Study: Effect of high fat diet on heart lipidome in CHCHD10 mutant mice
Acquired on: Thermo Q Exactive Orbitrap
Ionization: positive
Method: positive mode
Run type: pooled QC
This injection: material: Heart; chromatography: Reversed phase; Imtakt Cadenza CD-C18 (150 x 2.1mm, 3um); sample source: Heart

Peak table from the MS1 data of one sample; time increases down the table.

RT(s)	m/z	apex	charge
1334	1054.8042	1.3e6	1
1334	721.7168	1.2e6	1
1334	612.6064	1.1e6	1
1334	674.6430	8.2e5	-
1334	756.6120	6.3e5	1
1336	780.6690	3.0e6	1
1336	586.5911	2.9e6	1
1336	680.6646	2.8e6	1
1336	660.5683	2.6e6	1
1336	806.6850	2.3e6	1
1336	654.6376	2.2e6	1
1336	754.6540	2.1e6	1
1336	594.5807	1.2e6	-
1336	922.7233	1.2e6	1
1336	675.5882	7.4e5	1
1336	777.7172	5.3e5	-
1336	696.6306	5.3e5	-
1336	672.5908	5.2e5	-
1336	814.6856	4.9e5	-
1336	369.3510	4.5e5	-
1336	574.5921	4.3e5	-
1337	723.7321	9.3e6	1
1337	709.7166	7.1e6	1
1337	666.6489	3.6e6	1
1337	580.6018	2.5e6	1
1337	695.6977	1.8e6	1
1337	264.2679	1.3e6	-
1337	826.7092	6.0e5	-
1338	809.6966	3.0e6	1
1338	742.6328	1.8e6	1
1338	1006.7838	9.8e5	1
1338	760.6196	7.3e5	1
1338	369.3358	6.2e5	-
1338	827.7104	6.2e5	-
1338	1104.8182	5.3e5	-
1338	832.7339	4.9e5	-
1340	906.7730	4.0e6	1
1340	932.7883	2.8e6	1
1340	898.7223	1.6e6	1
1340	668.5809	1.5e6	1
1340	695.5017	1.2e6	1
1340	880.7549	9.2e5	-
1340	608.5683	7.5e5	-
1340	589.5547	7.2e5	1
1340	986.7538	5.9e5	1
1340	788.6483	5.5e5	-
1340	1012.7700	5.3e5	-
1340	846.6323	4.3e5	-
1340	897.7526	4.2e5	-
1341	694.5965	2.6e6	1
1341	606.6900	1.6e6	1
1341	545.4564	5.5e5	-
1341	790.5720	4.2e5	-
1343	749.5477	1.9e6	1
1343	716.6176	1.5e6	-
1343	835.7122	1.2e6	-
1343	720.6125	8.7e5	1
1343	771.7353	7.5e5	1
1343	282.2785	5.3e5	-
1344	768.6710	3.7e6	1
1344	771.6022	2.0e6	1
1344	645.4876	1.4e6	1
1344	765.5220	1.1e6	1
1344	980.2775	1.1e6	1
1344	610.6116	1.0e6	1
1344	375.1756	1.0e6	-
1344	577.4252	9.9e5	1
1344	467.3153	9.8e5	-
1344	535.3781	9.7e5	1
1344	800.6532	9.0e5	-
1344	764.5202	8.5e5	-
1344	671.5029	8.1e5	-
1344	820.7010	7.4e5	1
1344	603.4406	6.5e5	-
1344	399.2521	5.7e5	-
1344	441.2991	5.6e5	-
1344	982.7836	4.3e5	-
1345	718.6335	4.4e6	1
1345	794.6858	3.9e6	1
1345	680.6169	3.9e6	1
1345	621.4864	3.2e6	1
1345	792.5520	2.6e6	1
1345	626.5892	2.6e6	1
1345	812.6955	1.5e6	-
1345	879.7435	1.3e6	-
1345	1014.7853	1.3e6	1
1345	878.7427	1.2e6	-
1345	758.6269	9.9e5	-
1345	571.4721	9.2e5	1
1345	385.2728	9.2e5	1
1345	509.3622	7.8e5	-
1345	857.7066	6.9e5	-
1345	785.6175	6.6e5	-
1345	676.6568	6.5e5	1
1345	662.9463	6.4e5	-
1345	853.7270	6.2e5	1
1345	709.5543	6.1e5	-
1345	455.3147	5.5e5	-
1345	790.5374	5.5e5	-
1345	523.3785	5.4e5	-
